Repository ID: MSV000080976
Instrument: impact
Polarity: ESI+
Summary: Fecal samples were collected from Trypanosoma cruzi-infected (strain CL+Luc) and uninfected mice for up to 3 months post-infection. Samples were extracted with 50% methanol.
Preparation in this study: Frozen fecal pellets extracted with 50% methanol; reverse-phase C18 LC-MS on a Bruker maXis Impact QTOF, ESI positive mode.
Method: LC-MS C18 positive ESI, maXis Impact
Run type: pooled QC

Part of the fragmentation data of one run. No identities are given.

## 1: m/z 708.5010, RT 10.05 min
| m/z | rel. int. |
|---|---|
| 706.4702 | 38 |
| 705.9827 | 55 |
| 705.4703 | 40 |
| 704.9770 | 67 |
| 613.4100 | 54 |
| 533.3527 | 40 |
| 525.3497 | 38 |
| 175.1361 | 45 |
| 117.0946 | 100 |
| 89.0652 | 42 |

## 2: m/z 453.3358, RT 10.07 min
| m/z | rel. int. |
|---|---|
| 453.3302 | 14 |
| 336.0705 | 6 |
| 188.0426 | 18 |
| 187.0403 | 100 |
| 184.8919 | 7 |
| 90.9817 | 5 |

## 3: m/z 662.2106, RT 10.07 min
| m/z | rel. int. |
|---|---|
| 583.3928 | 58 |
| 554.3721 | 72 |
| 525.8560 | 60 |
| 490.3112 | 71 |
| 461.2978 | 79 |
| 438.2895 | 76 |
| 389.2505 | 62 |
| 175.1375 | 65 |
| 117.0957 | 100 |
| 115.0812 | 64 |

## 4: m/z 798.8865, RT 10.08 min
| m/z | rel. int. |
|---|---|
| 798.8864 | 100 |
| 795.5366 | 11 |
| 518.3460 | 11 |
| 489.3229 | 14 |
| 467.3108 | 16 |
| 460.3011 | 12 |
| 438.2905 | 11 |
| 402.2621 | 11 |
| 175.1366 | 16 |
| 117.0947 | 17 |

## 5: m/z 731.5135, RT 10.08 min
| m/z | rel. int. |
|---|---|
| 728.9935 | 51 |
| 728.7498 | 70 |
| 728.4780 | 70 |
| 727.9762 | 83 |
| 429.2845 | 40 |
| 233.1772 | 37 |
| 177.1205 | 33 |
| 157.1261 | 100 |
| 117.0961 | 49 |
| 99.0859 | 38 |

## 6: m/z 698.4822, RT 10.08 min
| m/z | rel. int. |
|---|---|
| 696.7268 | 58 |
| 696.4749 | 57 |
| 696.2202 | 70 |
| 695.9612 | 55 |
| 695.4671 | 60 |
| 233.1785 | 41 |
| 175.1362 | 100 |
| 157.1262 | 60 |
| 117.0961 | 94 |
| 87.0503 | 57 |

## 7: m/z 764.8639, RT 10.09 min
| m/z | rel. int. |
|---|---|
| 764.8625 | 100 |
| 737.5011 | 14 |
| 525.3516 | 15 |
| 496.3304 | 13 |
| 467.3112 | 22 |
| 447.2937 | 16 |
| 438.2892 | 22 |
| 409.2678 | 18 |
| 380.2476 | 14 |
| 117.0959 | 17 |

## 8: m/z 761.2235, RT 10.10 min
| m/z | rel. int. |
|---|---|
| 737.5028 | 71 |
| 525.3505 | 86 |
| 505.3387 | 79 |
| 496.3321 | 84 |
| 467.3091 | 87 |
| 447.2940 | 85 |
| 438.2903 | 100 |
| 409.2690 | 86 |
| 380.2470 | 65 |
| 175.1371 | 73 |

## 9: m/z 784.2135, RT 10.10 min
| m/z | rel. int. |
|---|---|
| 784.2093 | 100 |
| 737.5040 | 16 |
| 554.3732 | 17 |
| 496.3317 | 30 |
| 467.3120 | 30 |
| 447.2936 | 19 |
| 438.2906 | 20 |
| 409.2676 | 20 |
| 175.1370 | 16 |
| 117.0957 | 21 |

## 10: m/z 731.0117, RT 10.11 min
| m/z | rel. int. |
|---|---|
| 728.7463 | 36 |
| 728.4953 | 63 |
| 728.2508 | 40 |
| 727.9802 | 100 |
| 727.4751 | 84 |
| 710.9855 | 52 |
| 233.1817 | 36 |
| 175.1349 | 40 |
| 157.1267 | 45 |
| 117.0955 | 72 |

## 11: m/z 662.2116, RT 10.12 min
| m/z | rel. int. |
|---|---|
| 554.3770 | 75 |
| 525.3521 | 79 |
| 496.3312 | 65 |
| 467.3112 | 67 |
| 447.2963 | 71 |
| 438.2905 | 100 |
| 431.2773 | 74 |
| 117.0958 | 72 |
| 99.0858 | 66 |
| 87.0492 | 65 |

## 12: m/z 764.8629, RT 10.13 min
| m/z | rel. int. |
|---|---|
| 764.8635 | 100 |
| 737.4982 | 14 |
| 621.4188 | 13 |
| 496.8314 | 12 |
| 496.3343 | 16 |
| 467.3108 | 21 |
| 447.2940 | 16 |
| 438.2924 | 19 |
| 409.2695 | 14 |
| 389.2506 | 12 |

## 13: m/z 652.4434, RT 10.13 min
| m/z | rel. int. |
|---|---|
| 652.4438 | 100 |
| 583.3950 | 11 |
| 554.3752 | 11 |
| 525.3566 | 8 |
| 505.3417 | 8 |
| 497.3190 | 10 |
| 467.3106 | 14 |
| 447.2934 | 12 |
| 438.2874 | 9 |
| 409.2708 | 10 |

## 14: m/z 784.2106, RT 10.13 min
| m/z | rel. int. |
|---|---|
| 784.2096 | 100 |
| 679.4632 | 14 |
| 554.3735 | 21 |
| 525.3536 | 18 |
| 505.3353 | 14 |
| 496.3327 | 20 |
| 467.3119 | 22 |
| 447.2941 | 16 |
| 438.2910 | 20 |
| 409.2693 | 19 |

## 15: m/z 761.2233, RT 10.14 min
| m/z | rel. int. |
|---|---|
| 737.5056 | 70 |
| 679.4580 | 74 |
| 563.3785 | 69 |
| 505.3378 | 68 |
| 496.3295 | 72 |
| 467.3105 | 75 |
| 447.2945 | 83 |
| 438.2899 | 100 |
| 409.2714 | 76 |
| 117.0957 | 91 |

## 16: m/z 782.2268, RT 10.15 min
| m/z | rel. int. |
|---|---|
| 737.5049 | 77 |
| 679.4589 | 73 |
| 525.3524 | 73 |
| 505.3363 | 86 |
| 496.3348 | 89 |
| 447.2946 | 99 |
| 438.2913 | 100 |
| 409.2715 | 85 |
| 175.1383 | 91 |
| 117.0963 | 100 |

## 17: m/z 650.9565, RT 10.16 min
| m/z | rel. int. |
|---|---|
| 647.4355 | 62 |
| 583.3901 | 63 |
| 554.8771 | 57 |
| 554.3699 | 59 |
| 496.8315 | 67 |
| 496.3305 | 73 |
| 447.2957 | 79 |
| 409.2681 | 63 |
| 175.1369 | 56 |
| 117.0952 | 100 |

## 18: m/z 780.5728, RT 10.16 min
| m/z | rel. int. |
|---|---|
| 737.5029 | 61 |
| 554.3751 | 55 |
| 525.3529 | 81 |
| 496.3333 | 79 |
| 467.3105 | 93 |
| 447.2946 | 69 |
| 438.2890 | 100 |
| 409.2684 | 94 |
| 175.1365 | 66 |
| 117.0956 | 88 |

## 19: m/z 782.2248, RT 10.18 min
| m/z | rel. int. |
|---|---|
| 737.5029 | 71 |
| 621.4172 | 60 |
| 525.3550 | 75 |
| 496.3341 | 77 |
| 467.3112 | 100 |
| 447.2956 | 65 |
| 438.2906 | 67 |
| 409.2697 | 69 |
| 175.1365 | 79 |
| 117.0955 | 69 |

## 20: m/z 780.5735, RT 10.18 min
| m/z | rel. int. |
|---|---|
| 679.4603 | 64 |
| 554.3745 | 58 |
| 525.3544 | 61 |
| 496.3324 | 81 |
| 467.3139 | 78 |
| 447.2941 | 71 |
| 438.2908 | 100 |
| 409.2695 | 56 |
| 380.2493 | 63 |
| 117.0955 | 78 |

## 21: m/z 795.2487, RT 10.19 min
| m/z | rel. int. |
|---|---|
| 547.3634 | 77 |
| 518.3467 | 62 |
| 496.3314 | 71 |
| 489.3268 | 63 |
| 467.3123 | 66 |
| 460.3040 | 81 |
| 438.2944 | 62 |
| 431.2831 | 83 |
| 175.1360 | 99 |
| 117.0965 | 100 |

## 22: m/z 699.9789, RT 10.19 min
| m/z | rel. int. |
|---|---|
| 699.9775 | 100 |
| 698.4528 | 33 |
| 605.4040 | 12 |
| 525.3549 | 12 |
| 511.3394 | 9 |
| 504.3322 | 11 |
| 175.1365 | 14 |
| 157.1265 | 9 |
| 117.0953 | 18 |
| 115.0804 | 11 |

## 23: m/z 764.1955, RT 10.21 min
| m/z | rel. int. |
|---|---|
| 764.1938 | 100 |
| 762.5126 | 44 |
| 679.4623 | 15 |
| 563.3788 | 14 |
| 525.3552 | 14 |
| 505.3340 | 13 |
| 467.3150 | 17 |
| 438.2893 | 16 |
| 409.2669 | 13 |
| 117.0957 | 21 |

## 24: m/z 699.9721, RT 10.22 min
| m/z | rel. int. |
|---|---|
| 699.9734 | 100 |
| 698.4552 | 46 |
| 533.3492 | 12 |
| 504.3344 | 12 |
| 467.3044 | 12 |
| 439.2832 | 11 |
| 175.1375 | 15 |
| 157.1256 | 17 |
| 117.0955 | 21 |
| 99.0870 | 11 |

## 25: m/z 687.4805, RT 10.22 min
| m/z | rel. int. |
|---|---|
| 685.9631 | 58 |
| 685.4690 | 100 |
| 685.2128 | 94 |
| 684.9600 | 90 |
| 591.3928 | 51 |
| 525.3577 | 46 |
| 447.2926 | 58 |
| 446.2866 | 48 |
| 175.1368 | 46 |
| 117.0959 | 69 |

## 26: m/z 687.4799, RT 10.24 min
| m/z | rel. int. |
|---|---|
| 685.4663 | 69 |
| 685.2095 | 94 |
| 684.9656 | 53 |
| 679.4552 | 52 |
| 505.3391 | 49 |
| 482.3107 | 43 |
| 389.2568 | 42 |
| 233.1760 | 48 |
| 175.1367 | 93 |
| 117.0959 | 100 |

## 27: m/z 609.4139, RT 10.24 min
| m/z | rel. int. |
|---|---|
| 609.4146 | 100 |
| 588.3762 | 3 |
| 545.3831 | 3 |
| 389.2534 | 3 |
| 313.2053 | 3 |
| 291.2276 | 3 |
| 175.1366 | 4 |
| 117.0949 | 5 |

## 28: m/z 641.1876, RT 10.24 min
| m/z | rel. int. |
|---|---|
| 641.1841 | 100 |
| 554.3721 | 10 |
| 525.3563 | 6 |
| 467.3102 | 11 |
| 405.2439 | 7 |
| 388.2537 | 6 |
| 175.1387 | 6 |
| 117.0938 | 7 |
| 108.0883 | 6 |
| 87.0484 | 7 |

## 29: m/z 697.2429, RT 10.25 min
| m/z | rel. int. |
|---|---|
| 695.4562 | 68 |
| 496.3290 | 55 |
| 475.3077 | 73 |
| 460.3022 | 59 |
| 447.2968 | 55 |
| 424.2776 | 84 |
| 388.2455 | 55 |
| 175.1367 | 79 |
| 117.0953 | 100 |
| 115.0802 | 69 |

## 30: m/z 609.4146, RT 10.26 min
| m/z | rel. int. |
|---|---|
| 609.4150 | 100 |
| 496.3371 | 3 |
| 380.2467 | 4 |
| 371.2427 | 3 |
| 233.1740 | 3 |
| 186.1298 | 3 |
| 117.0957 | 7 |
